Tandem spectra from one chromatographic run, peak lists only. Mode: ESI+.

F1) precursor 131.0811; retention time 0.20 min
{"msms": [[89.120,100],[59.053,50],[73.066,50],[74.103,50],[89.032,50],[89.064,50],[100.080,50],[112.978,50],[113.065,50]]}

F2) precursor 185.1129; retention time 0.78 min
{"msms": [[185.115,100],[185.111,71],[126.091,14],[144.031,14],[144.058,11],[170.109,11],[84.081,7],[124.989,7],[125.017,7],[126.086,7],[143.120,7],[143.990,7],[144.928,7]]}

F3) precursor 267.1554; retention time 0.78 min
{"msms": [[267.157,100],[267.153,77],[57.074,4]]}

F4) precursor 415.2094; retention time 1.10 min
{"msms": [[415.205,100],[415.211,83],[119.088,33],[119.082,29],[119.085,21],[119.091,17],[397.189,8],[59.061,4]]}

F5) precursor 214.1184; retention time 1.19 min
{"msms": [[197.126,100],[127.087,72],[214.119,72],[127.084,56],[155.084,42],[128.954,28],[158.024,28]]}

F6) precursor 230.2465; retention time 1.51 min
{"msms": [[230.249,100],[230.246,72],[230.244,50],[172.105,11],[212.236,11],[58.064,5],[59.062,5],[100.071,5],[105.030,5],[114.062,5],[121.065,5],[127.078,5],[128.123,5],[128.125,5],[143.080,5],[147.901,5],[156.098,5],[171.097,5],[172.091,5],[172.100,5],[187.102,5],[188.025,5],[212.238,5],[212.833,5],[213.111,5],[213.148,5]]}

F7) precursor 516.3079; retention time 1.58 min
{"msms": [[516.303,100],[516.310,65],[184.075,6],[392.830,6],[88.121,3]]}

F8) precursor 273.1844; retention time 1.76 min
{"msms": [[273.182,100],[59.062,9],[255.175,9],[59.073,5],[204.183,5],[211.068,5],[211.111,5],[212.151,5],[213.039,5],[256.169,5]]}

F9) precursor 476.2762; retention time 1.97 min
{"msms": [[476.275,100],[476.281,77],[458.256,13],[335.256,11],[335.246,6],[458.275,6],[459.270,4]]}

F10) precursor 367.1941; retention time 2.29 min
{"msms": [[367.197,100],[367.192,80],[88.110,4],[89.112,4],[74.097,2]]}

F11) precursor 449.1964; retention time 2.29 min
{"msms": [[449.191,100],[449.200,70],[59.061,13]]}

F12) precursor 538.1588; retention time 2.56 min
{"msms": [[538.162,100],[538.153,38],[521.141,12],[505.103,9],[536.538,6],[505.094,6],[521.118,6],[521.418,6]]}

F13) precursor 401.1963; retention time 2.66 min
{"msms": [[401.194,100],[318.876,4]]}

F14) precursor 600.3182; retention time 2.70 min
{"msms": [[600.324,100],[600.314,95],[518.326,40],[518.313,30],[518.319,25],[518.306,15],[518.342,15],[540.308,15]]}

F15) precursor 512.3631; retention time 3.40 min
{"msms": [[512.361,100],[512.368,54],[454.226,8],[495.391,8],[104.108,4],[430.230,4],[450.893,4]]}

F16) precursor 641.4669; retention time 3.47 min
{"msms": [[641.470,100],[641.462,58],[583.395,29],[583.418,25],[583.425,25],[59.062,13],[583.435,13]]}

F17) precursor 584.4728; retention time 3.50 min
{"msms": [[584.471,100],[584.481,39],[540.853,17],[567.429,11],[59.065,5]]}

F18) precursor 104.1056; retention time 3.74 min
{"msms": [[104.106,100],[104.109,61],[84.079,11],[62.053,11],[58.077,5],[59.080,5],[60.047,5],[60.079,5],[60.090,5],[62.057,5],[62.073,5]]}

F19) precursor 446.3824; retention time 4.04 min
{"msms": [[446.382,100],[59.065,21],[59.060,10],[60.068,10],[429.230,10],[59.070,5],[59.077,5],[163.020,5],[220.965,5],[278.127,5],[319.149,5],[341.009,5]]}

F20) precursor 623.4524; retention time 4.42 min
{"msms": [[623.452,100],[563.206,7],[59.067,3]]}

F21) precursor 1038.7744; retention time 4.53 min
{"msms": [[1038.783,100],[1038.764,86],[192.898,5],[549.920,5],[790.706,5],[860.695,5],[890.757,5],[894.598,5],[900.520,5],[911.202,5],[914.698,5],[916.990,5],[934.745,5],[940.942,5],[945.993,5],[951.089,5],[968.954,5],[976.096,5]]}

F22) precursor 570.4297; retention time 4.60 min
{"msms": [[570.425,100],[570.432,79],[553.428,12],[175.110,4]]}

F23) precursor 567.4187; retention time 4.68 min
{"msms": [[567.418,100],[403.299,16],[549.400,16],[363.263,10],[487.364,10],[549.390,10],[549.416,10],[523.930,5],[545.842,5],[547.150,5],[547.742,5]]}

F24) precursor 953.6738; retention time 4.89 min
{"msms": [[953.663,100],[953.684,98],[331.408,8],[420.229,8],[849.846,8]]}

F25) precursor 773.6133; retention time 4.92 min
{"msms": [[773.618,100],[341.353,3]]}

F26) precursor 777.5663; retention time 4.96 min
{"msms": [[777.564,100],[777.572,74],[133.083,5],[479.107,5],[677.152,5],[681.837,5],[684.366,5],[691.753,5],[694.706,5],[715.880,5],[717.790,5]]}

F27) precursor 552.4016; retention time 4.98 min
{"msms": [[552.395,100],[552.401,77],[550.693,6],[534.377,4],[104.105,2]]}

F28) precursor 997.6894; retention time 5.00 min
{"msms": [[997.682,100],[997.695,92],[779.763,7],[937.461,7],[937.743,7],[938.327,7],[941.957,7],[953.802,7]]}

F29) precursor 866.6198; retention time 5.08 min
{"msms": [[866.609,100],[866.617,84],[866.626,84],[728.584,11],[823.045,11],[863.912,11],[278.087,5]]}

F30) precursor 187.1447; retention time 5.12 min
{"msms": [[187.141,100],[187.147,84],[169.969,67],[145.100,51],[88.017,33],[104.992,33],[169.962,33]]}

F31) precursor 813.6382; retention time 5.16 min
{"msms": [[813.628,100],[813.648,100],[813.640,95],[535.884,6],[594.801,6],[691.756,6],[700.341,6],[710.164,6],[737.463,6],[737.739,6],[739.359,6]]}

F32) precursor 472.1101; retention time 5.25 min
{"msms": [[472.112,100],[59.063,38],[172.116,24]]}

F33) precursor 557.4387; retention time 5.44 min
{"msms": [[557.433,100],[557.443,100],[548.903,15],[177.110,8]]}

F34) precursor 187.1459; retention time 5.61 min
{"msms": [[88.024,100],[169.963,80],[187.148,80],[88.020,61],[145.098,61],[104.989,39],[127.087,39],[142.065,39],[57.071,20]]}

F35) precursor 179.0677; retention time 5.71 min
{"msms": [[120.982,100],[179.065,61],[120.976,39],[123.038,39],[148.987,39],[179.069,39],[58.074,20],[62.986,20]]}

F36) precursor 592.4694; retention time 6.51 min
{"msms": [[592.470,100],[59.061,2],[147.022,2],[504.878,2],[510.327,2],[510.825,2],[530.871,2]]}

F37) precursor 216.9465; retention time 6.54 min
{"msms": [[158.015,100],[158.008,91],[98.974,46],[158.019,28],[175.986,28],[216.946,28],[111.116,18],[55.061,9]]}

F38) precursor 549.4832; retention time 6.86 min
{"msms": [[549.480,100],[549.490,89],[540.897,52],[541.409,52]]}

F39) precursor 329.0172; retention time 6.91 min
{"msms": [[174.990,100],[253.000,90],[174.994,70],[252.995,70],[252.991,60],[250.997,50],[98.984,30],[176.985,30]]}

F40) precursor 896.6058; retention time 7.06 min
{"msms": [[896.594,100],[896.607,47],[184.065,3],[813.220,3],[824.829,3]]}

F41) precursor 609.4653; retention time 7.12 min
{"msms": [[609.470,100],[609.459,86],[114.101,5]]}

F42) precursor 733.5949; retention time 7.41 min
{"msms": [[733.588,100],[675.538,87],[675.549,81],[675.527,76],[733.596,75],[675.556,66],[675.516,50],[675.509,35]]}

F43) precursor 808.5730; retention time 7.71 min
{"msms": [[808.577,100],[808.585,81],[808.565,80],[723.520,13]]}

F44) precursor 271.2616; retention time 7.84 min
{"msms": [[271.261,100],[271.265,100],[60.069,8],[83.098,8],[142.090,8],[143.048,8],[143.110,8]]}

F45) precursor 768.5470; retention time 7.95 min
{"msms": [[768.549,100],[768.541,58],[184.067,10],[758.559,10]]}

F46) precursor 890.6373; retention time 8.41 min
{"msms": [[832.576,100],[832.588,89],[890.633,87],[890.646,72],[832.600,62],[832.555,43],[832.608,33],[758.552,14]]}

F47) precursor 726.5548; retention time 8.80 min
{"msms": [[726.560,100],[726.544,63],[726.552,53],[612.585,5],[651.731,5],[667.479,5],[697.206,5],[721.427,5]]}

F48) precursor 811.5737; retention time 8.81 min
{"msms": [[811.569,100],[811.577,70],[811.585,65],[765.570,7],[123.126,2],[184.073,2],[712.485,2],[735.358,2]]}

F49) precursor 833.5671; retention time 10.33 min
{"msms": [[833.563,100],[833.575,67],[775.582,13],[170.130,10]]}

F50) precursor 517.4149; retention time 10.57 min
{"msms": [[517.415,100],[517.409,32],[330.215,15],[331.209,15],[59.064,10],[143.012,10],[145.011,10],[434.226,10]]}

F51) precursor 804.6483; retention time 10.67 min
{"msms": [[804.652,100],[746.594,83],[746.587,75],[804.660,75],[746.606,67],[746.614,58],[761.586,41]]}

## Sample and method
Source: Homo sapiens
Preparation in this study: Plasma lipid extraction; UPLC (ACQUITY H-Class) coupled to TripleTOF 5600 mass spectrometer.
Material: plasma
Data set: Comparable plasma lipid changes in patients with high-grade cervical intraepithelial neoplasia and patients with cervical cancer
